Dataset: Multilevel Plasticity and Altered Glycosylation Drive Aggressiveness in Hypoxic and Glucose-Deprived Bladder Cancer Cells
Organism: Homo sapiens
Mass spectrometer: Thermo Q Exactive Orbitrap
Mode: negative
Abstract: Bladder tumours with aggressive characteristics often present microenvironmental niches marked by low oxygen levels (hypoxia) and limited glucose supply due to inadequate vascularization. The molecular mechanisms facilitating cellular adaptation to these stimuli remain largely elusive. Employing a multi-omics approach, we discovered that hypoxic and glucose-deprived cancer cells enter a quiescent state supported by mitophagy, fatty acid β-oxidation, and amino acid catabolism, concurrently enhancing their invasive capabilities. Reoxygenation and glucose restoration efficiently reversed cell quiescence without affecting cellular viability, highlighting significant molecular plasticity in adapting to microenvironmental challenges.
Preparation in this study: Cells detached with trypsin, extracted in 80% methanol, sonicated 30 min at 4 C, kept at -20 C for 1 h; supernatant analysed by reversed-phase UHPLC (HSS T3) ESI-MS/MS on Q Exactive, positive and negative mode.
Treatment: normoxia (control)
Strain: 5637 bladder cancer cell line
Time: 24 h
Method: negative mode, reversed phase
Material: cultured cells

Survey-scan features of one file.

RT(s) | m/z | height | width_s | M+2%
52 | 236.0239 | 6.3e5 | 4 | -
52 | 191.0195 | 6.2e5 | 7 | -
52 | 698.0805 | 4.4e5 | 7 | -
52 | 406.0128 | 4.1e5 | 5 | -
52 | 244.0233 | 4.1e5 | 10 | -
52 | 261.0735 | 3.7e5 | 5 | -
52 | 442.9887 | 3.5e5 | 7 | -
52 | 160.0611 | 3.4e5 | 7 | -
52 | 378.0137 | 3.2e5 | 10 | -
52 | 459.9514 | 2.9e5 | 5 | -
52 | 230.0075 | 1.8e5 | 11 | -
52 | 363.9827 | 1.5e5 | 6 | -
53 | 252.9737 | 5.7e5 | 6 | -
53 | 190.9730 | 4.9e5 | 4 | -
53 | 218.0671 | 2.6e5 | 5 | -
53 | 330.8804 | 2.5e5 | 10 | -
53 | 199.7297 | 2.3e5 | 18 | -
53 | 292.8591 | 2.3e5 | 11 | -
53 | 318.8775 | 2.2e5 | 10 | -
53 | 129.0184 | 1.7e5 | 11 | -
53 | 341.9441 | 1.7e5 | 5 | -
54 | 434.8656 | 5.3e5 | 13 | -
54 | 252.9056 | 4.7e5 | 11 | -
54 | 199.7953 | 4.4e5 | 13 | -
54 | 456.8485 | 4.2e5 | 11 | -
54 | 158.9196 | 3.6e5 | 21 | -
54 | 96.9651 | 3.3e5 | 10 | -
54 | 406.9308 | 2.0e5 | 10 | -
54 | 497.9727 | 1.7e5 | 11 | -
54 | 226.8365 | 1.6e5 | 14 | -
54 | 218.9328 | 1.5e5 | 11 | -
55 | 148.8631 | 4.4e5 | 16 | -
55 | 266.8263 | 4.0e5 | 10 | -
55 | 268.8709 | 3.9e5 | 12 | -
55 | 130.8884 | 3.5e5 | 18 | -
55 | 192.8812 | 3.4e5 | 12 | -
55 | 198.9241 | 3.2e5 | 6 | -
55 | 264.8292 | 3.1e5 | 15 | -
55 | 128.8913 | 3.0e5 | 20 | -
55 | 148.9795 | 2.9e5 | 8 | -
55 | 280.8018 | 2.8e5 | 14 | -
55 | 282.7988 | 2.8e5 | 12 | -
55 | 289.0338 | 2.5e5 | 17 | -
55 | 230.8493 | 2.3e5 | 16 | -
55 | 454.8031 | 2.3e5 | 15 | -
55 | 340.7577 | 2.0e5 | 14 | -
55 | 220.7980 | 1.8e5 | 15 | -
55 | 468.9308 | 1.5e5 | 7 | -
55 | 264.7818 | 1.5e5 | 13 | -
55 | 360.7430 | 1.5e5 | 15 | -
55 | 281.8019 | 1.3e5 | 11 | -
55 | 324.7851 | 1.3e5 | 16 | -
55 | 270.8678 | 1.3e5 | 14 | -
55 | 196.9507 | 1.2e5 | 8 | -
55 | 231.0165 | 1.1e5 | 5 | -
57 | 256.8771 | 6.0e5 | 13 | -
57 | 125.0001 | 6.0e5 | 9 | -
57 | 326.9898 | 6.0e5 | 11 | -
57 | 259.0231 | 4.4e5 | 15 | -
57 | 98.9728 | 4.3e5 | 15 | -
57 | 187.0011 | 4.0e5 | 9 | -
57 | 412.8834 | 3.9e5 | 10 | -
57 | 352.8620 | 3.9e5 | 12 | -
57 | 300.0498 | 3.5e5 | 15 | -
57 | 396.8442 | 3.5e5 | 16 | -
57 | 174.9146 | 3.4e5 | 24 | -
57 | 326.8295 | 3.4e5 | 10 | -
57 | 197.7802 | 3.2e5 | 11 | -
57 | 208.9838 | 3.2e5 | 13 | -
57 | 292.9243 | 3.1e5 | 9 | -
57 | 96.9715 | 3.0e5 | 15 | -
57 | 195.7834 | 2.9e5 | 13 | -
57 | 344.7990 | 2.7e5 | 11 | -
57 | 96.9431 | 2.7e5 | 14 | -
57 | 446.9489 | 2.4e5 | 6 | -
57 | 338.7606 | 2.3e5 | 9 | -
57 | 388.8304 | 2.0e5 | 11 | -
57 | 290.8526 | 1.8e5 | 13 | -
57 | 384.7884 | 1.8e5 | 6 | -
57 | 190.8923 | 1.7e5 | 15 | -
57 | 254.8817 | 1.7e5 | 11 | -
57 | 192.8895 | 1.6e5 | 11 | -
57 | 199.7743 | 1.6e5 | 16 | -
57 | 158.9248 | 1.5e5 | 9 | -
57 | 283.8464 | 1.5e5 | 14 | -
57 | 468.7799 | 1.4e5 | 6 | -
57 | 254.9029 | 1.4e5 | 9 | -
57 | 252.8930 | 1.3e5 | 13 | -
58 | 342.8023 | 4.3e5 | 12 | -
58 | 142.9744 | 4.1e5 | 12 | -
58 | 314.8969 | 3.6e5 | 9 | -
58 | 286.8403 | 3.5e5 | 11 | -
58 | 306.8253 | 3.0e5 | 14 | -
58 | 404.8030 | 2.9e5 | 11 | -
58 | 221.8457 | 2.3e5 | 12 | -
58 | 328.8267 | 2.0e5 | 11 | -
58 | 386.7854 | 1.8e5 | 7 | -
58 | 116.0707 | 1.8e5 | 11 | -
58 | 232.8932 | 1.7e5 | 10 | -
58 | 330.8713 | 1.7e5 | 7 | -
58 | 130.0865 | 1.7e5 | 7 | -
58 | 238.9011 | 1.1e5 | 10 | -
58 | 462.7617 | 1.1e5 | 5 | -
58 | 210.8640 | 1.1e5 | 16 | -
59 | 336.8788 | 5.7e5 | 9 | -
59 | 162.8316 | 4.7e5 | 12 | -
59 | 160.8350 | 4.6e5 | 15 | -
59 | 98.9548 | 3.7e5 | 13 | -
59 | 290.9685 | 3.3e5 | 11 | -
59 | 400.7613 | 2.0e5 | 17 | -
59 | 197.7759 | 2.0e5 | 22 | -
59 | 306.8158 | 1.5e5 | 15 | -
59 | 284.8339 | 1.4e5 | 11 | -
59 | 255.2335 | 1.2e5 | 17 | -
59 | 358.8608 | 1.1e5 | 10 | -
59 | 164.8285 | 1.1e5 | 8 | -
59 | 170.8927 | 9.5e4 | 8 | -
60 | 215.8863 | 5.6e5 | 10 | -
60 | 274.8786 | 4.0e5 | 13 | -
60 | 174.9464 | 3.4e5 | 10 | -
60 | 156.9153 | 3.3e5 | 15 | -
60 | 186.8560 | 2.6e5 | 20 | -
60 | 197.8836 | 2.5e5 | 23 | -
60 | 202.9095 | 2.5e5 | 21 | -
60 | 164.9471 | 2.4e5 | 15 | -
60 | 234.8598 | 2.4e5 | 11 | -
60 | 296.8603 | 2.3e5 | 11 | -
60 | 160.8973 | 2.3e5 | 6 | -
60 | 302.5344 | 2.2e5 | 9 | -
60 | 195.8861 | 2.1e5 | 21 | -
60 | 162.8953 | 1.9e5 | 6 | -
60 | 302.7839 | 1.7e5 | 18 | -
60 | 114.0551 | 1.7e5 | 10 | -
60 | 236.8566 | 1.6e5 | 10 | -
60 | 288.8079 | 1.2e5 | 20 | -
60 | 212.8775 | 1.2e5 | 11 | -
60 | 138.9537 | 1.0e5 | 16 | -
60 | 228.8426 | 9.3e4 | 15 | -
62 | 160.8518 | 1.2e5 | 6 | -
62 | 244.8151 | 9.6e4 | 14 | -
63 | 160.8492 | 3.5e5 | 16 | -
63 | 304.7810 | 1.7e5 | 16 | -
63 | 176.9001 | 1.6e5 | 11 | -
63 | 152.0347 | 1.1e5 | 11 | -
63 | 155.0263 | 8.6e4 | 17 | -
64 | 197.8177 | 5.1e5 | 15 | -
64 | 121.9431 | 4.5e5 | 15 | -
64 | 251.8639 | 2.0e5 | 23 | -
64 | 160.8209 | 1.6e5 | 10 | -
64 | 218.8957 | 1.2e5 | 17 | -
64 | 184.8700 | 7.3e4 | 12 | -
64 | 246.8487 | 6.4e4 | 8 | -
65 | 256.8226 | 2.5e5 | 28 | -
65 | 222.9159 | 1.8e5 | 17 | -
65 | 253.8615 | 1.7e5 | 17 | -
65 | 212.8572 | 8.2e4 | 13 | -
65 | 221.9262 | 7.0e4 | 13 | -
67 | 253.8274 | 1.8e5 | 27 | -
67 | 341.7944 | 1.3e5 | 14 | -
67 | 244.8981 | 1.3e5 | 12 | -
67 | 214.8543 | 1.0e5 | 11 | -
67 | 305.8177 | 1.0e5 | 12 | -
67 | 303.9221 | 9.6e4 | 14 | -
67 | 125.8833 | 9.3e4 | 50 | -
68 | 104.9529 | 5.0e5 | 17 | -
68 | 181.9470 | 3.3e5 | 18 | -
68 | 138.9202 | 2.5e5 | 18 | -
68 | 319.8121 | 1.3e5 | 13 | -
68 | 222.8859 | 1.2e5 | 10 | -
68 | 198.8883 | 1.2e5 | 15 | -
68 | 232.9445 | 1.1e5 | 13 | -
68 | 159.8544 | 1.0e5 | 11 | -
68 | 198.9127 | 1.0e5 | 12 | -
68 | 142.8752 | 9.2e4 | 8 | -
68 | 225.8289 | 8.0e4 | 8 | -
69 | 181.8385 | 5.9e5 | 13 | -
69 | 156.8950 | 5.4e5 | 20 | -
69 | 223.8316 | 4.7e5 | 14 | -
69 | 140.9534 | 4.3e5 | 19 | -
69 | 211.8310 | 4.3e5 | 17 | -
69 | 191.8675 | 2.5e5 | 14 | -
69 | 206.8396 | 2.5e5 | 13 | -
69 | 213.8970 | 2.1e5 | 14 | -
69 | 244.8247 | 1.9e5 | 18 | -
69 | 169.8736 | 1.7e5 | 52 | -
69 | 233.8605 | 1.6e5 | 10 | -
69 | 203.8685 | 1.5e5 | 11 | -
69 | 175.8493 | 1.5e5 | 13 | -
69 | 221.9030 | 1.1e5 | 41 | -
69 | 221.8258 | 1.0e5 | 11 | -
69 | 158.8922 | 9.6e4 | 13 | -
69 | 312.8131 | 9.1e4 | 12 | -
69 | 279.7938 | 9.0e4 | 9 | -
69 | 123.8770 | 8.1e4 | 18 | -
69 | 283.8355 | 7.0e4 | 9 | -
69 | 186.9294 | 5.6e4 | 6 | -
70 | 165.8434 | 4.7e5 | 17 | -
70 | 208.8367 | 2.4e5 | 11 | -
70 | 232.9151 | 2.0e5 | 15 | -
70 | 171.8708 | 1.7e5 | 52 | -
70 | 238.8810 | 1.2e5 | 12 | -
70 | 224.8831 | 1.0e5 | 10 | -
70 | 247.8586 | 9.8e4 | 9 | -
70 | 309.8803 | 9.4e4 | 8 | -
70 | 210.8341 | 8.4e4 | 9 | -
70 | 322.8416 | 6.8e4 | 6 | -
70 | 241.9032 | 6.5e4 | 8 | -
72 | 199.8992 | 5.3e5 | 11 | -
72 | 184.9436 | 4.2e5 | 18 | -
72 | 231.8636 | 4.2e5 | 15 | -
72 | 124.8904 | 4.2e5 | 347 | -
72 | 216.8990 | 2.7e5 | 20 | -
72 | 143.8831 | 2.7e5 | 15 | -
72 | 170.9458 | 2.5e5 | 60 | -
72 | 219.8627 | 2.2e5 | 14 | -
72 | 254.8537 | 2.1e5 | 18 | -
72 | 140.9173 | 1.6e5 | 20 | -
72 | 145.8802 | 1.5e5 | 39 | -
72 | 142.9505 | 1.4e5 | 35 | -
72 | 299.8514 | 1.4e5 | 8 | -
72 | 227.8948 | 1.3e5 | 8 | -
72 | 213.8732 | 1.3e5 | 10 | -
72 | 153.9118 | 1.0e5 | 8 | -
72 | 208.9413 | 9.2e4 | 9 | -
72 | 277.7705 | 8.3e4 | 5 | -
72 | 183.8865 | 8.0e4 | 19 | -
72 | 171.9040 | 7.2e4 | 8 | -
72 | 247.9242 | 7.0e4 | 5 | -
73 | 241.8925 | 5.1e5 | 11 | -
73 | 169.9070 | 1.9e5 | 15 | -
73 | 314.7366 | 1.6e5 | 8 | -
73 | 287.7993 | 1.5e5 | 8 | -
73 | 312.7395 | 1.4e5 | 9 | -
73 | 185.8780 | 1.4e5 | 11 | -
73 | 171.8885 | 1.3e5 | 35 | -
73 | 136.9317 | 1.1e5 | 10 | -
73 | 316.7334 | 9.0e4 | 5 | -
73 | 289.7963 | 8.9e4 | 6 | -
73 | 306.7733 | 8.7e4 | 5 | -
73 | 184.9342 | 7.8e4 | 8 | -
74 | 225.8975 | 3.5e5 | 11 | -
74 | 281.8556 | 9.8e4 | 8 | -
74 | 298.8364 | 9.5e4 | 6 | -
74 | 308.7704 | 9.5e4 | 5 | -
74 | 173.8852 | 6.7e4 | 20 | -
74 | 156.9388 | 6.0e4 | 8 | -
76 | 496.9457 | 2.0e5 | 10 | -
76 | 514.9119 | 1.4e5 | 6 | -
76 | 524.9407 | 1.4e5 | 9 | -
76 | 129.8665 | 1.3e5 | 28 | -
76 | 261.8139 | 1.3e5 | 35 | -
76 | 120.8980 | 1.1e5 | 19 | -
77 | 289.0687 | 6.1e5 | 4 | -
77 | 363.0366 | 5.8e5 | 4 | -
77 | 321.0507 | 5.7e5 | 5 | -
77 | 272.0903 | 5.3e5 | 4 | -
77 | 91.0276 | 4.8e5 | 4 | -
77 | 397.9702 | 4.0e5 | 4 | -
77 | 380.0012 | 4.0e5 | 5 | -
77 | 239.9130 | 3.7e5 | 5 | -
77 | 304.0797 | 3.6e5 | 4 | -
77 | 430.9431 | 3.6e5 | 4 | -
77 | 426.0245 | 3.6e5 | 5 | -
77 | 386.0186 | 3.6e5 | 5 | -
77 | 344.0334 | 3.5e5 | 5 | -
77 | 391.0556 | 2.7e5 | 4 | -
77 | 364.0366 | 2.4e5 | 4 | -
77 | 444.0352 | 2.3e5 | 5 | -
77 | 290.8747 | 2.0e5 | 9 | -
77 | 404.0163 | 1.9e5 | 5 | -
77 | 448.0202 | 1.7e5 | 5 | -
77 | 254.9907 | 1.6e5 | 6 | -
77 | 381.9980 | 1.4e5 | 5 | -
77 | 155.8672 | 1.2e5 | 19 | -
77 | 417.9556 | 1.2e5 | 5 | -
77 | 384.0338 | 8.3e4 | 5 | -
78 | 233.9472 | 6.2e5 | 6 | -
78 | 148.9795 | 6.0e5 | 6 | -
78 | 208.9536 | 5.8e5 | 6 | -
78 | 260.9047 | 5.3e5 | 5 | -
78 | 579.0290 | 4.5e5 | 15 | -
78 | 241.9166 | 4.4e5 | 4 | -
78 | 223.9183 | 4.4e5 | 8 | -
78 | 169.8991 | 3.7e5 | 5 | -
78 | 192.9897 | 3.4e5 | 6 | -
78 | 262.9017 | 3.3e5 | 5 | -
78 | 273.9014 | 3.2e5 | 6 | -
78 | 234.9563 | 3.2e5 | 6 | -
78 | 210.9593 | 3.0e5 | 5 | -
78 | 276.8990 | 3.0e5 | 5 | -
78 | 198.9247 | 3.0e5 | 6 | -
78 | 171.8960 | 2.8e5 | 5 | -
78 | 254.9767 | 2.7e5 | 5 | -
78 | 211.8940 | 2.6e5 | 5 | -
78 | 144.9587 | 2.4e5 | 6 | -
78 | 224.9274 | 2.3e5 | 8 | -
78 | 275.8903 | 2.2e5 | 5 | -
78 | 166.9692 | 2.2e5 | 6 | -
78 | 240.9209 | 2.0e5 | 6 | -
78 | 208.9741 | 2.0e5 | 5 | -
78 | 205.9519 | 1.9e5 | 6 | -
78 | 260.9258 | 1.8e5 | 6 | -
78 | 249.8668 | 1.7e5 | 5 | -
78 | 390.0299 | 1.6e5 | 6 | -
78 | 286.9268 | 1.5e5 | 5 | -
78 | 225.9156 | 1.4e5 | 15 | -
78 | 420.0108 | 1.3e5 | 5 | -
78 | 194.9644 | 1.3e5 | 13 | -
78 | 233.9583 | 1.2e5 | 6 | -
78 | 113.0235 | 1.1e5 | 232 | -
78 | 631.9407 | 9.9e4 | 31 | -
79 | 101.0234 | 2.2e5 | 240 | -
79 | 203.0186 | 2.1e5 | 8 | -
79 | 149.0030 | 2.1e5 | 8 | -
79 | 200.9216 | 1.9e5 | 9 | -
79 | 226.9813 | 1.7e5 | 8 | -
79 | 270.9550 | 1.2e5 | 6 | -
81 | 258.8196 | 1.9e5 | 29 | -
81 | 71.0127 | 7.6e4 | 6 | -
81 | 402.9962 | 5.8e4 | 10 | -
82 | 160.8361 | 1.8e5 | 17 | -
83 | 221.8427 | 4.8e5 | 34 | -
83 | 224.8272 | 3.1e5 | 36 | -
83 | 222.8302 | 3.0e5 | 30 | -
85 | 265.8518 | 5.7e5 | 44 | -
85 | 267.8489 | 3.7e5 | 45 | -
85 | 208.8368 | 1.2e5 | 22 | -
85 | 226.8241 | 1.2e5 | 34 | -
85 | 206.8397 | 1.2e5 | 20 | -
85 | 185.8780 | 9.4e4 | 23 | -
85 | 233.8895 | 6.5e4 | 10 | -
85 | 164.9459 | 6.1e4 | 16 | -
86 | 250.0170 | 2.5e5 | 6 | -
86 | 188.0458 | 2.1e5 | 6 | -
86 | 168.8752 | 1.5e5 | 75 | -
86 | 293.0087 | 1.0e5 | 5 | -
86 | 264.9913 | 9.6e4 | 10 | -
86 | 171.0199 | 7.2e4 | 21 | -
87 | 265.9897 | 6.2e5 | 8 | -
87 | 391.9398 | 6.1e5 | 6 | -
87 | 255.9608 | 5.2e5 | 6 | -
87 | 260.0461 | 4.2e5 | 8 | -
87 | 427.9164 | 4.0e5 | 6 | -
87 | 204.9936 | 3.6e5 | 9 | -
87 | 257.9578 | 3.2e5 | 6 | -
87 | 218.0672 | 3.1e5 | 5 | -
87 | 392.9472 | 3.0e5 | 6 | -
87 | 318.0621 | 2.4e5 | 5 | -
87 | 267.9868 | 2.2e5 | 8 | -
87 | 327.0302 | 2.1e5 | 6 | -
87 | 275.0108 | 1.8e5 | 9 | -
87 | 292.9269 | 1.8e5 | 4 | -
87 | 218.0616 | 1.7e5 | 9 | -
87 | 236.9786 | 1.5e5 | 6 | -
87 | 275.0216 | 1.5e5 | 9 | -
87 | 201.9969 | 1.3e5 | 5 | -
87 | 244.0681 | 1.3e5 | 6 | -
87 | 344.0062 | 1.2e5 | 9 | -
87 | 264.0678 | 1.1e5 | 5 | -
87 | 279.8582 | 1.1e5 | 5 | -
87 | 327.9902 | 1.1e5 | 10 | -
87 | 190.9427 | 1.0e5 | 6 | -
87 | 243.8820 | 1.0e5 | 5 | -
87 | 75.0076 | 9.9e4 | 37 | -
87 | 328.0339 | 9.7e4 | 5 | -
87 | 142.8753 | 9.2e4 | 43 | -
88 | 312.0961 | 5.2e5 | 5 | -
88 | 413.0053 | 5.0e5 | 8 | -
88 | 206.9154 | 4.5e5 | 6 | -
88 | 535.1562 | 4.5e5 | 5 | -
88 | 302.0671 | 3.9e5 | 5 | -
88 | 429.9134 | 3.9e5 | 6 | -
88 | 393.9366 | 3.8e5 | 6 | -
88 | 397.0327 | 3.7e5 | 6 | -
88 | 268.0714 | 3.3e5 | 6 | -
88 | 411.9969 | 3.0e5 | 6 | -
88 | 402.9764 | 2.7e5 | 6 | -
88 | 216.9444 | 2.5e5 | 8 | -
88 | 355.0488 | 2.3e5 | 6 | -
88 | 174.9775 | 2.3e5 | 6 | -
88 | 387.0342 | 2.2e5 | 6 | -
88 | 352.0523 | 2.1e5 | 5 | -
88 | 241.8844 | 2.0e5 | 6 | -
88 | 401.9682 | 1.9e5 | 5 | -
88 | 387.0043 | 1.8e5 | 7 | -
88 | 394.9442 | 1.8e5 | 6 | -
88 | 200.9717 | 1.7e5 | 8 | -
88 | 366.9995 | 1.5e5 | 5 | -
88 | 73.0283 | 1.4e5 | 5 | -
88 | 208.9124 | 1.3e5 | 5 | -
88 | 277.8617 | 1.3e5 | 5 | -
88 | 315.8345 | 1.2e5 | 28 | -
88 | 203.0495 | 1.1e5 | 5 | -
88 | 317.8312 | 7.7e4 | 23 | -
88 | 181.9377 | 7.3e4 | 16 | -
88 | 208.0982 | 5.7e4 | 14 | -
91 | 124.8849 | 1.1e5 | 140 | -
91 | 213.8734 | 1.0e5 | 27 | -
91 | 153.9119 | 9.6e4 | 35 | -
91 | 174.9149 | 7.5e4 | 18 | -
